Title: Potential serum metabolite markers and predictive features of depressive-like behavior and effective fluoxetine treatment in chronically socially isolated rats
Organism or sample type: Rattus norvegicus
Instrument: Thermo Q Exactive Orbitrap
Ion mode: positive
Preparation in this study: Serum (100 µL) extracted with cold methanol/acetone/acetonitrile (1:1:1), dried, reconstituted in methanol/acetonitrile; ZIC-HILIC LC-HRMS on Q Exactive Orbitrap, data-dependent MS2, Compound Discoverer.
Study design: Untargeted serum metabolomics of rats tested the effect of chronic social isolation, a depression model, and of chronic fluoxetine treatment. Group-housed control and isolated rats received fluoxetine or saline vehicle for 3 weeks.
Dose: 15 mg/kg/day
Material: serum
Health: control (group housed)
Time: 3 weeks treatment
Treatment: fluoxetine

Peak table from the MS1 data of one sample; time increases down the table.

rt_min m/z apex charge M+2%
11.54 532.893 3.8e5 - -
11.54 542.926 3.7e5 - -
11.54 82.026 2.8e5 - -
11.54 678.900 2.6e5 - -
11.54 64.021 2.5e5 - -
11.54 184.094 2.0e5 - -
11.54 90.730 1.9e5 - -
11.54 90.981 1.9e5 - -
11.54 107.727 1.8e5 - -
11.54 846.345 1.7e5 - -
11.54 778.359 1.6e5 - -
11.54 526.932 1.2e5 - -
11.54 160.034 1.1e5 - -
11.54 352.896 1.0e5 - -
11.54 83.021 1.0e5 - -
11.54 162.050 8.9e4 - -
11.54 90.983 8.4e4 - -
11.54 62.982 4.9e4 - -
11.59 600.881 1.6e6 1 -
11.59 140.068 1.1e6 - -
11.59 105.045 6.6e5 - -
11.59 839.338 5.9e5 - -
11.59 406.952 5.2e5 - -
11.59 879.838 4.6e5 - -
11.59 607.889 3.7e5 - -
11.59 610.913 3.2e5 - -
11.59 226.933 3.0e5 - -
11.59 105.047 3.0e5 - -
11.59 93.203 2.2e5 - -
11.59 132.008 2.2e5 - -
11.59 710.371 2.1e5 - -
11.59 746.887 2.0e5 - -
11.59 814.875 1.8e5 - -
11.59 430.874 1.8e5 - -
11.59 567.389 1.8e5 - -
11.59 105.049 1.7e5 - -
11.59 176.066 1.4e5 - -
11.59 105.013 1.1e5 - -
11.59 690.881 1.1e5 - -
11.59 284.330 9.3e4 - -
11.59 226.989 9.0e4 - -
11.59 226.975 8.4e4 - -
11.59 724.876 7.4e4 - -
11.59 284.993 6.8e4 - -
11.65 64.018 6.3e5 1 -
11.65 641.882 3.2e5 2 -
11.65 812.353 3.2e5 - -
11.65 64.022 2.8e5 - -
11.65 518.321 1.8e5 - -
11.65 64.010 1.8e5 - -
11.65 105.054 1.3e5 - -
11.65 105.050 1.1e5 - -
11.70 553.942 1.6e6 - -
11.70 621.929 1.1e6 - -
11.70 689.916 1.1e6 - -
11.70 757.904 7.9e5 - -
11.70 825.891 6.3e5 - -
11.70 90.980 2.4e5 - -
11.70 304.893 1.7e5 - -
11.70 730.890 1.5e5 - -
11.70 64.030 1.4e5 - -
11.70 798.875 1.2e5 - -
11.70 107.060 7.9e4 - -
11.76 130.069 1.1e6 - -
11.76 260.011 5.1e5 - -
11.76 198.038 3.8e5 - -
11.76 64.022 1.6e5 - -
11.76 136.006 9.7e4 - -
11.76 175.034 7.3e4 - -
11.81 231.170 1.1e6 - -
11.81 474.939 6.3e5 - -
11.81 64.014 5.1e5 - -
11.81 217.104 5.0e5 - -
11.81 90.974 4.7e5 - -
11.81 173.078 4.1e5 - -
11.81 139.119 2.1e5 - -
11.81 365.105 1.9e5 - -
11.81 240.078 1.3e5 - -
11.81 222.114 1.2e5 - -
11.81 239.013 1.2e5 - -
11.81 268.961 1.2e5 - -
11.81 132.987 1.1e5 - -
11.81 266.093 9.0e4 - -
11.81 273.167 8.2e4 - -
11.81 215.125 7.9e4 - -
11.81 60.081 6.3e4 - -
11.86 885.940 9.9e5 2 -
11.86 874.949 9.4e5 2 -
11.86 863.958 7.4e5 2 -
11.86 852.967 6.0e5 2 -
11.86 83.058 5.0e5 - -
11.86 896.930 4.3e5 2 -
11.86 216.922 1.8e5 - -
11.86 372.881 1.2e5 - -
11.86 133.032 5.2e4 - -
11.92 252.077 1.5e6 - -
11.92 235.066 4.6e5 - -
11.92 213.084 4.6e5 - -
11.92 274.059 4.5e5 - -
11.92 186.106 3.2e5 - -
11.92 303.053 1.5e5 - -
11.92 144.081 4.7e4 - -
11.92 118.122 4.6e4 - -
11.97 255.977 6.8e5 - -
12.03 151.048 1.5e6 - -
12.03 101.071 1.3e6 - -
12.03 117.066 9.9e5 - -
12.03 148.073 9.6e5 - -
12.03 152.032 6.3e5 - -
12.03 102.055 5.5e5 - -
12.03 125.071 1.5e5 - -
12.03 242.022 1.2e5 - -
12.03 80.049 1.1e5 - -
12.03 546.352 1.1e5 - -
12.03 124.089 9.1e4 - -
12.03 542.321 8.8e4 - -
12.03 178.071 8.4e4 - -
12.03 129.104 5.0e4 - -
12.08 149.026 7.7e5 - -
12.08 79.043 6.1e5 - -
12.08 126.022 5.8e4 - -
12.14 88.076 4.7e5 - -
12.14 318.064 8.6e4 - -
12.14 145.105 6.4e4 - -
12.19 87.055 8.8e5 - -
12.19 116.034 5.0e5 - -
12.19 74.024 2.2e5 - -
12.19 154.021 1.4e5 - -
12.19 203.102 1.3e5 - -
12.19 134.058 1.3e5 - -
12.19 780.548 4.3e4 - -
12.19 134.081 3.4e4 - -
12.24 60.045 1.6e6 - -
12.24 74.096 1.2e6 - -
12.24 173.092 8.0e5 - -
12.24 150.076 6.4e5 - -
12.24 277.038 3.5e5 - -
12.24 127.086 3.4e5 - -
12.24 496.339 2.2e5 - -
12.24 165.088 2.0e5 - -
12.24 107.047 1.7e5 - -
12.24 189.087 1.7e5 - -
12.24 520.339 1.2e5 1 -
12.24 336.191 8.5e4 - -
12.24 157.060 8.4e4 - -
12.24 92.046 8.3e4 - -
12.24 133.064 6.7e4 - -
12.24 83.040 4.9e4 - -
12.24 808.580 4.5e4 - -
12.24 566.320 4.1e4 - -
12.24 251.100 3.7e4 - -
12.24 121.084 3.4e4 - -
12.24 783.569 3.3e4 - -
12.24 121.069 2.9e4 - -
12.30 114.066 8.7e5 - -
12.30 144.102 7.5e5 - -
12.30 60.056 5.1e5 - -
12.30 896.484 5.1e5 2 -
12.30 146.081 5.1e5 - -
12.30 72.081 5.0e5 - -
12.30 249.108 3.6e5 - -
12.30 166.086 3.4e5 - -
12.30 150.058 2.2e5 1 -
12.30 252.107 7.7e4 - -
12.30 149.071 4.8e4 - -
12.30 366.335 2.7e4 - -
12.30 75.055 2.1e4 - -
12.35 134.045 1.2e6 1 -
12.35 139.055 4.8e5 - -
12.35 178.008 1.7e5 - -
12.35 199.990 1.0e5 - -
12.35 234.097 9.8e4 - -
12.35 183.019 7.5e4 - -
12.35 81.042 5.1e4 - -
12.35 142.117 4.0e4 - -
12.35 187.107 2.3e4 - -
12.41 157.097 8.7e4 - -
12.41 294.938 2.6e4 - -
12.41 120.090 1.9e4 - -
12.46 144.982 8.0e5 - -
12.46 74.060 6.1e5 - -
12.46 309.129 2.4e5 1 -
12.46 270.977 8.1e4 - -
12.46 310.112 5.5e4 - -
12.46 362.925 2.7e4 - -
12.46 181.008 2.7e4 - -
12.46 177.134 2.4e4 - -
12.46 105.074 2.3e4 - -
12.46 199.107 2.0e4 - -
12.52 302.207 2.9e5 - -
12.52 164.092 2.2e5 - -
12.52 222.068 3.7e4 - -
12.52 145.097 3.4e4 - -
12.52 87.100 3.4e4 - -
12.57 229.118 1.1e6 1 -
12.57 402.125 4.3e5 1 6
12.57 375.202 1.2e5 - -
12.57 406.133 9.8e4 - -
12.57 860.469 5.2e4 1 -
12.57 331.110 4.7e4 - -
12.57 283.121 3.0e4 - -
12.57 273.082 2.9e4 - -
12.57 291.118 2.3e4 - -
12.57 309.224 2.1e4 - -
12.57 115.054 1.9e4 - -
12.63 129.102 6.5e5 - -
12.63 249.045 2.1e5 - -
12.69 83.058 4.2e5 1 -
12.69 188.055 2.4e5 - -
12.69 227.063 2.4e5 - -
12.69 142.050 1.2e5 - -
12.69 177.087 7.0e4 - -
12.69 155.081 3.1e4 - -
12.69 112.087 3.0e4 - -
12.69 128.062 2.3e4 - -
12.69 241.082 2.0e4 - -
12.74 70.065 9.1e5 1 -
12.74 214.058 8.4e5 - -
12.74 120.065 5.2e5 - -
12.74 76.039 4.7e5 - -
12.74 115.086 3.9e5 - -
12.74 177.100 3.5e5 - -
12.74 114.055 3.4e5 - -
12.74 160.073 2.3e5 - -
12.74 141.066 1.6e5 - -
12.74 271.048 1.5e5 - -
12.74 153.063 1.1e5 - -
12.74 181.059 1.0e5 - -
12.74 130.097 8.9e4 - -
12.74 212.095 3.3e4 - -
12.74 71.013 2.3e4 - -
12.74 105.070 2.1e4 - -
12.80 220.066 7.6e5 - -
12.80 104.070 4.2e5 - -
12.80 122.081 2.0e5 - -
12.80 76.076 7.8e4 - -
12.80 497.342 6.6e4 - -
12.80 288.191 5.7e4 - -
12.80 143.081 5.2e4 - -
12.80 522.354 4.5e4 - -
12.80 137.987 4.3e4 - -
12.80 68.050 3.7e4 - -
12.80 106.086 3.2e4 - -
12.80 92.037 2.6e4 - -
12.80 218.138 2.4e4 - -
12.80 62.043 2.3e4 - -
12.80 162.091 2.0e4 - -
12.85 74.096 1.2e6 - -
12.85 84.081 5.9e5 - -
12.85 72.081 4.9e5 1 -
12.85 130.159 4.0e5 - -
12.85 79.029 2.9e5 - -
12.85 124.089 1.4e5 - -
12.85 286.139 1.1e5 - -
12.85 288.074 1.1e5 - -
12.85 270.064 1.0e5 - -
12.85 228.170 9.3e4 - -
12.85 191.066 8.0e4 - -
12.85 238.111 7.6e4 - -
12.85 216.122 4.3e4 - -
12.85 192.102 3.0e4 - -
12.85 118.090 2.7e4 - -
12.85 128.951 2.7e4 - -
12.91 144.982 1.3e6 - -
12.91 138.995 3.8e5 - -
12.91 224.011 2.5e5 - -
12.91 401.173 2.0e5 - -
12.91 110.020 1.7e5 - -
12.91 183.988 7.1e4 - -
12.91 226.012 6.3e4 - -
12.91 186.981 5.2e4 - -
12.91 380.255 4.4e4 - -
12.91 103.955 4.1e4 - -
12.91 634.217 3.7e4 - -
12.91 454.154 3.4e4 - -
12.91 292.102 3.3e4 - -
12.91 147.983 3.2e4 - -
12.91 201.991 3.2e4 - -
12.91 195.005 3.1e4 - -
12.91 183.010 3.1e4 - -
12.91 835.889 3.0e4 - -
12.96 266.159 2.6e5 - -
12.96 89.068 2.0e5 - -
12.96 175.071 1.8e5 - -
12.96 118.065 6.5e4 - -
12.96 651.243 6.0e4 - -
12.96 834.888 5.6e4 2 -
12.96 140.070 5.6e4 - -
12.96 274.091 5.2e4 - -
12.96 122.060 2.5e4 - -
13.02 216.063 1.5e6 - -
13.02 403.229 5.3e5 1 -
13.02 238.045 2.1e5 - -
13.02 180.086 1.2e5 - -
13.02 83.052 1.1e5 - -
13.02 83.068 1.1e5 - -
13.02 320.163 5.8e4 - -
13.02 782.567 5.1e4 - -
13.02 140.010 2.5e4 - -
13.07 235.092 7.2e5 - -
13.07 298.100 6.7e5 - -
13.07 305.145 4.5e5 - -
13.07 320.082 2.5e5 - -
13.07 342.064 1.5e5 - -
13.07 168.065 4.8e4 - -
13.07 240.134 4.4e4 - -
13.07 259.091 4.2e4 - -
13.07 268.102 4.1e4 - -
13.07 103.086 3.9e4 - -
13.07 86.023 2.7e4 - -
13.07 85.039 2.3e4 - -
13.07 196.004 2.0e4 - -
13.07 256.175 2.0e4 - -
13.07 165.102 1.9e4 - -
13.13 64.016 1.3e6 - -
13.13 144.982 8.2e5 - -
13.13 84.081 6.1e5 - -
13.13 74.060 5.8e5 1 -
13.13 60.056 5.4e5 - -
13.13 141.113 4.6e5 - -
13.13 104.070 4.1e5 - -
13.13 215.102 8.5e4 - -
13.13 267.171 5.0e4 - -
13.13 100.039 4.3e4 - -
13.13 347.207 3.5e4 - -
13.13 220.081 3.4e4 - -
13.13 368.424 2.7e4 - -
13.13 784.579 2.7e4 - -
13.13 130.061 2.5e4 - -
13.13 139.123 2.1e4 - -
13.18 133.061 1.1e5 - -
13.18 191.040 3.7e4 - -
13.18 243.094 3.4e4 - -
13.18 123.091 2.9e4 - -
13.18 138.102 2.9e4 - -
13.18 100.079 2.5e4 - -
13.18 294.227 2.3e4 - -
13.18 127.050 2.1e4 - -
13.18 181.008 2.0e4 - -
13.18 72.044 1.9e4 - -
13.24 295.095 1.5e5 - -
13.24 83.068 7.1e4 - -
13.29 130.159 4.1e5 - -
13.29 124.076 5.6e4 - -
13.29 354.931 5.4e4 - -
13.29 171.112 3.6e4 - -
13.29 338.155 2.7e4 - -
13.35 169.097 5.2e5 1 -
13.35 152.070 4.4e5 1 -
13.35 277.046 4.3e5 - -
13.35 224.112 1.3e5 - -
13.35 134.060 9.2e4 - -
13.35 352.186 9.2e4 - -
13.35 126.022 8.5e4 - -
13.35 184.144 8.3e4 - -
13.35 667.239 5.6e4 - -
13.35 238.115 2.6e4 - -
13.40 141.113 4.7e5 - -
13.40 241.048 1.6e5 - -
13.40 206.102 7.5e4 - -
13.40 151.086 5.9e4 - -
13.40 155.081 3.4e4 - -
13.40 188.091 3.1e4 - -
13.40 520.507 2.7e4 - -
13.40 165.112 2.0e4 - -
13.40 238.118 1.9e4 - -
13.46 72.081 4.5e5 - -
13.46 104.070 3.8e5 - -
13.46 146.081 3.6e5 - -
13.46 288.191 3.6e5 1 -
13.46 238.154 2.4e5 - -
13.46 668.334 2.3e5 2 -
13.46 246.094 1.6e5 - -
13.46 124.089 1.3e5 - -
13.46 698.339 1.3e5 2 -
13.46 243.144 1.1e5 - -
13.46 262.103 8.8e4 - -
13.46 251.185 3.9e4 - -
13.46 254.149 3.7e4 - -
13.46 760.579 3.3e4 - -
13.46 170.081 2.3e4 - -
13.46 197.128 2.0e4 - -
13.46 406.328 1.9e4 - -
13.51 582.292 4.1e5 2 -
13.51 83.058 3.8e5 - -
13.51 266.159 3.6e5 - -
13.51 135.003 1.5e5 - -
13.51 227.138 1.2e5 - -
13.51 786.598 5.9e4 - -
13.51 216.922 3.6e4 - -
13.51 232.112 3.4e4 - -
13.51 241.029 2.8e4 - -
13.51 470.150 2.7e4 - -
13.51 129.074 2.2e4 - -
13.51 132.987 2.1e4 - -
13.51 413.265 2.0e4 - -
13.51 205.097 1.9e4 - -
13.51 201.102 1.9e4 - -
13.51 542.321 1.8e4 - -
13.57 632.816 1.6e6 2 -
